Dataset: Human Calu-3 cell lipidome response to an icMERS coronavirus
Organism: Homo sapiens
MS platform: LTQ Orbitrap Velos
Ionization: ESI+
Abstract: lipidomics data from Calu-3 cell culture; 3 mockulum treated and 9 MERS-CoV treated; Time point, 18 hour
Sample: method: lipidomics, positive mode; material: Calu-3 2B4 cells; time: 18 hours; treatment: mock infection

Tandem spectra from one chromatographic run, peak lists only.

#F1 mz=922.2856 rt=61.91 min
149.0448	10
223.0634	11
266.9985	18
281.0505	29
285.0090	25
299.0611	17
341.0170	41
355.0690	100
359.0273	22
429.0881	11

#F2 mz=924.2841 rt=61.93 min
266.9983	22
281.0504	38
285.0087	32
299.0606	21
341.0172	44
342.0179	20
355.0691	100
356.0695	45
357.0667	55
359.0266	24

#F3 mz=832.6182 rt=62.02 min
359.2753	15
387.3197	8
420.3397	5
446.3555	31
472.4124	12
474.4073	100
633.5945	3
691.5973	4
789.6671	2
814.6792	17

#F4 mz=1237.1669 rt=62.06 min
1027.2029	6
1100.3866	7
1101.1372	35
1114.2328	4
1115.1810	26
1189.0951	100
1203.1241	77
1204.3315	4
1205.1934	21
1221.1744	13

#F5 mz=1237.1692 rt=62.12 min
1026.1776	7
1099.1801	7
1100.0629	35
1113.1918	5
1114.1184	25
1187.1603	11
1188.1193	100
1202.0450	63
1204.0193	23
1220.0806	13

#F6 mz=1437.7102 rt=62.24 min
796.7784	67
842.8784	77
843.7478	41
863.6167	47
1169.0094	39
1183.8004	43
1377.2881	48
1378.0397	100
1419.0916	55
1420.1615	56

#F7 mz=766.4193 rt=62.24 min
120.9658	13
146.9815	22
164.0080	20
184.0729	100
295.3185	8
322.3461	9
323.3487	8
668.4730	23
707.4990	9
723.5285	12

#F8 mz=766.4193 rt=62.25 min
183.9543	17
406.3425	8
625.5433	42
641.6271	28
642.6277	10
667.5797	8
668.5238	40
707.5062	95
723.5707	100
748.6605	7

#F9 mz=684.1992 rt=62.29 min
149.0447	25
221.0842	43
225.0427	22
281.0508	18
285.0094	16
341.0174	100
355.0694	57
359.0281	56
400.9838	15
429.0881	26

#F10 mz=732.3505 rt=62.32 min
184.0131	100
340.3798	10
364.3181	6
365.3457	6
392.2962	33
393.3743	39
394.3575	16
591.6603	65
713.7780	9
714.7059	22

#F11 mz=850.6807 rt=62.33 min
184.0348	11
709.7426	100
710.3601	3
790.7311	10
791.7448	11

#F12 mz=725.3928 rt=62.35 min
165.1277	1
237.2807	1
333.3477	26
340.0045	24
351.3549	100
706.1226	2
707.6158	10
708.3781	34

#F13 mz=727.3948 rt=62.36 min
340.1045	19
341.0186	8
342.0416	27
351.3865	96
352.4095	37
364.3723	6
454.5215	4
668.6255	5
709.4412	26
710.3995	100

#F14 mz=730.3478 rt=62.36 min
184.1305	6
339.3992	22
340.3792	18
364.3748	14
365.3722	10
392.3462	100
393.3442	84
670.3489	6
712.7055	11
713.6480	45

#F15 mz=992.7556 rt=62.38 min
650.7039	7
668.7316	100
810.6440	4
829.5081	4
830.6965	43
838.8114	2
905.1497	7
932.7026	3
974.8482	10
975.9522	5

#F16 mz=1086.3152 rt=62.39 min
280.9978	26
341.0018	16
355.0513	100
429.0623	61
503.1342	56
577.0508	16
1037.1620	92
1051.2107	26
1053.1282	34
1069.0597	27

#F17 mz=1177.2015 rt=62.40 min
967.2327	13
1041.2010	53
1055.2216	34
1128.3481	13
1129.2570	78
1143.1879	100
1144.5790	10
1145.3168	15
1160.1102	12
1161.1300	24

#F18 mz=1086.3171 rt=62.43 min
355.0603	61
356.0770	29
357.1544	21
429.0867	39
431.1242	25
503.1628	29
1039.1395	100
1053.3185	37
1055.1394	23
1071.1532	24

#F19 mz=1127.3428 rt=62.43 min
476.2707	11
719.5758	11
878.1191	11
966.2740	15
1028.2762	13
1039.2206	28
1040.1949	100
1067.4275	15
1111.3401	22
1120.2034	14

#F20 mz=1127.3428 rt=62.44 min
540.1782	8
817.0726	9
877.0729	12
951.0410	11
965.2396	24
1038.9684	100
1066.0267	10
1070.8475	8
1108.9514	36
1109.8259	10

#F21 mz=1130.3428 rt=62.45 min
548.5933	80
757.8299	54
954.0974	64
968.2683	59
1026.3289	52
1031.1331	49
1042.2473	100
1112.3654	64
1113.0902	44
1114.0667	87

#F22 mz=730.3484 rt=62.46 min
294.3608	2
339.2830	26
364.2551	17
367.3196	5
390.3549	1
391.4362	2
392.3212	100
393.1832	2
711.8691	3
712.6652	15

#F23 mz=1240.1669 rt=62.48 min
1103.0460	32
1117.1396	33
1131.0614	10
1132.1989	14
1133.0918	59
1190.5042	23
1191.1254	100
1205.0474	38
1207.1201	28
1223.0715	32

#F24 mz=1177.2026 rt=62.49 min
966.1775	16
1039.0481	11
1040.1194	57
1054.2855	22
1127.0736	9
1128.2181	100
1141.6254	16
1142.2710	47
1144.1613	33
1160.1724	25

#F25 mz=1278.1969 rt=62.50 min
851.9467	35
1035.1245	35
1091.3579	34
1189.2759	60
1191.2211	100
1219.2996	77
1242.8706	33
1252.4841	38
1261.0614	60
1262.1482	58

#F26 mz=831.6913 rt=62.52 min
183.9794	100
184.8073	2
668.7863	2
669.7646	9
690.6761	3
707.7682	2
708.6758	2
787.6251	6
788.6574	18
813.7658	36

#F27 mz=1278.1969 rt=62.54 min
783.8018	36
838.8208	63
954.0441	52
1028.3866	55
1116.3528	39
1190.0205	96
1197.0634	41
1220.0989	45
1251.0693	55
1260.6019	100

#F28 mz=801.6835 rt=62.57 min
184.0020	100
184.9645	2
659.6693	3
660.6666	28
783.0524	1
783.7681	12

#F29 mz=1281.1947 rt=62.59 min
870.9718	83
879.9721	69
1024.2513	76
1177.2620	65
1191.2417	75
1196.6538	61
1221.1476	83
1238.1250	66
1263.4026	100
1265.2115	62

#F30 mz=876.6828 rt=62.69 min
124.9997	3
184.0731	100
185.0768	3
876.6888	100

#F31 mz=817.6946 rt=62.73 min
183.9822	100
184.9947	18
185.9889	4
632.6726	3
655.8546	2
719.6566	2
757.7077	2
758.7194	3
774.6563	2
799.7869	7

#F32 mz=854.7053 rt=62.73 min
146.9819	4
184.0730	98
185.0769	17
186.0776	5
670.6088	14
671.6129	100
713.5836	5
794.6060	5
795.6053	69
811.5624	5

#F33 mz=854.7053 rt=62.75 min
184.0229	10
655.7033	11
671.7763	2
713.7886	6
794.7521	12
795.7489	100
796.7084	3
811.7164	11
815.9333	2
836.9154	6

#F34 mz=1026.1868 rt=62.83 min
147.0654	29
149.0447	68
221.0841	57
400.9832	26
460.9510	31
534.9694	38
594.9353	51
654.9024	29
728.9205	100
742.9733	24

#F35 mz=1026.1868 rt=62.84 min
817.0937	2
831.1174	2
905.1246	26
919.3118	1
991.4963	1
993.1183	100
993.7647	4
1009.0988	13

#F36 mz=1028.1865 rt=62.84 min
147.0657	29
149.0446	93
221.0841	49
536.9666	29
594.9349	23
596.9348	41
656.9014	32
728.9216	24
729.9231	31
730.9203	100

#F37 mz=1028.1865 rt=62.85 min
833.1674	3
905.1720	2
906.2682	5
907.0961	26
921.1256	2
994.4867	19
995.1560	100
995.7921	4
1009.9916	2
1011.1233	16

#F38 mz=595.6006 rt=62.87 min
310.3786	100
311.3589	36
312.3564	4
327.3976	19
328.3776	28
329.3830	8
576.6684	10
577.6783	7

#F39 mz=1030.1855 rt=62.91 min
821.0413	1
835.1003	1
907.0832	3
908.1794	5
909.1260	23
923.2633	2
996.2601	14
997.1575	100
1013.1036	20

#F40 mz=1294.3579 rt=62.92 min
281.0522	30
355.1692	51
356.1322	17
429.1882	48
430.1790	29
503.2670	33
504.1681	23
1258.5005	18
1259.8350	100
1260.5255	73

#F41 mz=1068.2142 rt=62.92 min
899.6476	1
955.6566	17
956.6426	18
1011.7273	100
1012.6698	87
1013.3058	4
1014.1556	1

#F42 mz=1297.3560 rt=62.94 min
355.1603	27
356.1555	21
357.1337	15
429.0921	21
430.1347	23
431.1276	21
503.2210	15
504.2559	16
1261.5057	53
1262.3434	100

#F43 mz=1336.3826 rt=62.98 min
652.7234	31
663.0614	17
774.6685	26
922.5809	100
1026.1205	26
1059.2191	28
1086.0476	23
1248.2059	82
1277.3131	33
1319.1985	32

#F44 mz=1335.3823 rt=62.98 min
711.1101	50
1159.1667	38
1173.1409	82
1186.8680	29
1247.3065	56
1261.1984	32
1274.2699	57
1275.6235	50
1317.4645	100
1325.9928	53

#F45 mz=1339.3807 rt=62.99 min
549.4714	28
846.1904	52
849.9041	36
1133.1709	35
1162.7196	45
1235.9968	100
1251.0588	65
1279.8091	25
1321.2574	31
1323.2036	48

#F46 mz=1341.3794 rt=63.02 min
617.5812	19
880.4656	14
1119.0975	16
1192.2091	19
1193.4388	32
1251.1210	18
1323.1672	33
1324.1219	17
1325.3445	100
1326.3608	15

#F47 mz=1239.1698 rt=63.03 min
608.5733	5
1102.1145	19
1116.1503	19
1132.1942	6
1179.1416	5
1190.0310	100
1204.2222	10
1206.0396	52
1221.5662	11
1222.2163	30

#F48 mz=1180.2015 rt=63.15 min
969.1421	12
1042.3832	19
1043.1168	55
1057.0995	24
1130.6257	30
1131.2759	100
1145.1776	98
1147.1826	21
1162.2688	17
1163.2236	66

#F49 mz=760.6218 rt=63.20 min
183.9972	27
364.2928	9
365.2775	10
392.3457	8
393.3362	11
420.3687	16
421.3681	27
422.3441	15
619.6359	100
742.6482	11

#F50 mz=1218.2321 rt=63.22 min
609.5869	46
625.8954	56
906.7394	41
1044.9448	56
1057.9563	61
1131.0874	100
1145.1392	64
1159.0708	47
1160.1606	45
1201.0608	72

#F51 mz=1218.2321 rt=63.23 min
594.8067	16
613.2377	10
623.5498	9
624.5242	12
679.1808	10
929.3647	9
938.8540	9
1130.2471	18
1200.0957	16
1218.2390	100

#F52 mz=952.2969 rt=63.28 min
237.0648	18
311.1086	3
355.0933	1
371.0919	1
385.1389	1
607.2498	4
681.2543	7
902.3655	15
903.3033	100
904.0062	2

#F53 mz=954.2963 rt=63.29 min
163.0603	4
207.0683	2
223.0635	3
237.0790	100
238.0795	25
239.0755	19
281.0507	2
311.0975	6
312.0984	2
313.0952	2

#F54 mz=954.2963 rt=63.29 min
237.0347	14
238.0266	4
239.0199	3
311.0957	2
609.2585	2
682.3053	2
683.2419	5
903.7154	5
904.6282	24
905.3269	100

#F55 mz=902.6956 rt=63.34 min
184.0067	100
592.5056	7
717.7434	3
719.7113	4
842.0001	5
842.6870	38
843.7682	15
844.7791	2
883.8439	3
884.8688	5

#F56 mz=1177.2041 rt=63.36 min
954.0685	4
968.0767	9
1041.1282	9
1042.0669	36
1056.2124	9
1129.1277	6
1130.1228	31
1144.0822	100
1146.1506	10
1162.2064	7

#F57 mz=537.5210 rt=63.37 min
126.9997	15
141.0365	16
155.1113	22
169.1828	19
225.1909	36
263.2738	33
281.2389	100
297.3086	36
519.5316	18
520.2391	18

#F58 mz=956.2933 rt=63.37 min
163.0601	5
237.0789	100
238.0794	44
239.0754	50
240.0766	9
311.0975	5
312.0979	3
313.0950	4
899.4543	5
900.4564	3

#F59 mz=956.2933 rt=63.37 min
236.9971	7
237.9944	4
238.9992	4
683.2595	1
684.2330	1
685.2119	2
899.4777	2
900.5019	2
905.7264	4
907.1613	100

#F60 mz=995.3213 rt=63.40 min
97.0712	4
343.8404	4
407.7366	5
496.5445	28
497.5484	100
498.5502	99
499.5548	25
584.7238	5
656.4786	5
766.6601	5

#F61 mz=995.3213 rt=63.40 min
497.6537	100
500.4241	3
625.8108	4
832.1485	2
833.1820	6
906.3514	2
907.1165	14
935.8608	4
938.0705	3
977.9240	8

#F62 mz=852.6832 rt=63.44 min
124.9998	1
184.0732	45
185.0769	2
852.6893	100

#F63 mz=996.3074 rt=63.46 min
281.0768	30
341.0398	61
355.0814	88
356.0822	57
371.0638	100
372.0668	62
429.0717	58
430.0751	40
445.0455	87
446.1733	63

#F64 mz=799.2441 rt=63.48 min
146.9815	17
184.0729	100
185.0766	8
264.2684	2
265.2716	3
593.5850	13
594.5878	6
615.5673	4
739.5599	22
740.5632	9

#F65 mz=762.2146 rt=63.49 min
149.0446	41
184.0729	100
221.0840	26
281.0503	34
282.0510	22
283.0477	44
299.0608	22
301.0582	24
343.0148	35
417.0335	20

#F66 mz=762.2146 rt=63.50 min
281.0256	59
282.0098	52
283.0176	100
284.0284	32
431.1323	58
433.1303	35
505.1421	82
506.1558	61
507.1176	88
620.6533	36

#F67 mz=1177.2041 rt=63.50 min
1040.3717	11
1041.1440	37
1054.1013	8
1055.2003	25
1071.2754	22
1128.2159	9
1129.2406	42
1143.1758	100
1145.2417	19
1161.2711	18

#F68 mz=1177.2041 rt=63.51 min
966.1311	11
1039.5046	7
1040.2628	34
1054.2201	21
1070.0780	10
1128.2449	40
1142.0187	100
1144.1216	11
1159.2791	6
1160.2971	12

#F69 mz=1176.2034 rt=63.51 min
951.0831	10
965.1290	16
1039.2089	34
1053.1794	18
1069.3405	14
1127.0565	44
1141.2046	100
1143.2025	19
1158.3079	6
1159.3301	13

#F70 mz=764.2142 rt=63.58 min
281.0786	36
283.0726	88
284.0850	47
285.0795	49
432.1513	35
433.1748	53
506.2288	44
507.2152	100
508.2095	51
509.1890	51

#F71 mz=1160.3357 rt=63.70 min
281.1255	25
341.1516	17
355.1476	40
429.1254	22
430.1486	34
503.3363	26
1073.0446	16
1111.7510	53
1112.4235	100
1126.2266	36

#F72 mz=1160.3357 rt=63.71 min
355.0793	35
429.2448	25
445.1470	7
503.1376	25
681.5030	6
1100.8616	6
1111.0266	100
1125.4460	21
1141.9576	13
1143.0109	11

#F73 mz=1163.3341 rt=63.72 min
281.1333	24
355.1152	34
357.0958	26
429.1479	22
430.1324	20
431.2309	19
446.2205	21
950.8888	18
1113.1219	42
1114.4449	100

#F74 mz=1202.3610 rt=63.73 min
595.6718	30
825.7234	38
942.6296	21
965.2469	23
1115.2925	100
1143.2618	22
1168.0344	26
1185.0424	87
1185.9220	74
1187.2281	33

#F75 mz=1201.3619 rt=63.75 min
511.5272	63
598.3284	48
842.7781	45
1038.9296	57
1041.0553	45
1112.1025	49
1114.1755	71
1155.6254	60
1184.2383	100
1185.3625	74

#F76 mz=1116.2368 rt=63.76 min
906.1718	21
980.1701	19
993.3400	25
994.1595	100
1009.3434	14
1010.1754	68
1068.2286	52
1082.0945	49
1084.2346	16
1100.1406	49

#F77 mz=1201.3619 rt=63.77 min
547.4590	56
549.3730	35
575.4931	58
1039.1204	52
1112.6606	50
1113.2830	100
1141.1431	69
1157.2091	36
1183.0925	43
1184.1434	85

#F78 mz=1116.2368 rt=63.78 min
891.0275	6
905.1064	20
979.0542	24
993.0656	100
1008.5864	13
1009.1931	50
1067.0791	49
1081.1498	67
1083.2368	16
1099.0353	39

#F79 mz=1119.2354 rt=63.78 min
622.7411	59
623.7717	100
982.1814	25
995.2245	23
996.2220	86
1011.2661	17
1012.2106	71
1070.2080	50
1084.2445	65
1102.2250	36

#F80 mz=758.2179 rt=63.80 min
149.0447	52
184.0731	29
221.0842	50
281.0508	100
299.0612	57
339.2891	30
341.0173	72
355.0694	46
359.0281	42
415.0363	54

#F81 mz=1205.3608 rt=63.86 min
940.0903	38
1042.8829	50
1093.2480	43
1117.2162	29
1146.2458	28
1161.2042	33
1187.4755	32
1188.2936	29
1189.3569	36
1190.3529	100

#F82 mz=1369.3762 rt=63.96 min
341.0785	12
355.1045	23
356.0839	16
429.2269	23
430.2368	18
431.1985	9
503.3239	11
504.2661	11
1334.1559	33
1335.3374	100

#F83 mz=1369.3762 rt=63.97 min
341.0826	11
355.1382	34
356.1780	13
429.1455	41
430.1562	21
445.2946	8
503.2759	27
504.1667	14
1332.4520	9
1334.1925	100

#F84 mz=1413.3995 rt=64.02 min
765.6965	7
865.5963	5
1191.2946	5
1237.0104	9
1265.4181	17
1266.3378	14
1369.0129	6
1381.5526	12
1397.8391	17
1413.3903	100

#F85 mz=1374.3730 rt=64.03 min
430.2654	26
878.8801	31
1338.6161	78
1339.5110	100
1349.4280	23

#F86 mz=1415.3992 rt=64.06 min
825.5670	75
843.5614	76
851.5593	33
869.6259	100
1193.3243	45
1267.2256	30
1268.4541	48
1398.1041	30
1399.3665	99
1400.3435	63

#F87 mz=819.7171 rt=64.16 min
183.9644	100
184.9577	29
185.9518	9
759.9149	1
760.6342	2
800.8356	1
801.7836	13

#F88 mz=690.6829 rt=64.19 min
184.0016	35
432.3565	7
435.4049	7
565.4672	44
579.5381	21
630.6092	11
632.7184	100
671.8995	11
672.7456	75
673.7250	26

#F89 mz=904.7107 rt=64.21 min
183.9568	100
592.4237	11
763.6381	25
817.1208	5
822.8007	4
843.7415	7
844.6453	34
845.6829	12
886.8639	6
904.7123	32

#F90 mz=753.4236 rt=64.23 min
263.3018	1
265.2549	2
277.2659	1
340.0167	22
361.3910	36
379.3690	100
392.3566	1
734.4773	3
735.7316	6
736.4308	21

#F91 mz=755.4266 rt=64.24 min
340.0132	20
341.0233	11
342.0945	19
379.3882	100
380.4407	46
381.4256	66
695.6050	8
736.6919	7
737.8157	17
738.4570	42

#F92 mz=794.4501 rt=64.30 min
120.9658	4
146.9815	14
164.0082	8
184.0730	100
185.0765	3
264.2677	3
307.2992	3
589.5564	3
735.5289	11
751.5612	9

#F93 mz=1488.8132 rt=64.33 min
735.7285	25
880.3060	33
945.7147	37
1155.4966	25
1261.0057	23
1306.3057	32
1341.4856	34
1453.2312	32
1470.4406	100
1471.1782	31

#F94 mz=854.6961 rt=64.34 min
184.0146	71
184.9894	4
186.0311	1
711.7467	6
712.9329	16
713.7648	100
714.7869	1
794.7108	5
795.7136	5
836.8538	1

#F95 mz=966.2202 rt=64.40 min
147.0655	30
149.0447	72
221.0842	78
225.0427	21
239.0947	18
281.0509	22
460.9509	33
534.9691	50
594.9357	64
668.9550	100

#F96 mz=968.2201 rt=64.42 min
147.0654	36
149.0446	88
221.0840	84
225.0426	24
239.0946	24
536.9672	32
596.9335	51
668.9546	28
669.9542	31
670.9535	100

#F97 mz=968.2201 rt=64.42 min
773.1622	3
846.5051	4
847.1807	11
908.7084	1
933.7625	3
935.1651	100
935.8892	3
950.0113	4
951.1651	46
951.8455	1

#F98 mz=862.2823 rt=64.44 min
207.0092	7
237.0605	100
311.1265	13
355.0951	7
371.1283	8
474.4442	12
475.4535	13
775.7615	6
803.7321	16
843.8701	7

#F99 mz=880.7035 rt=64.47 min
124.9998	2
184.0732	72
185.0769	13
186.0777	4
880.7105	100

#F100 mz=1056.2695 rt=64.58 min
431.3707	63
448.3033	16
933.5161	30
934.2792	100
949.1637	20
950.2570	84
969.0461	20
1021.7983	36
1038.9552	29
1039.9774	36
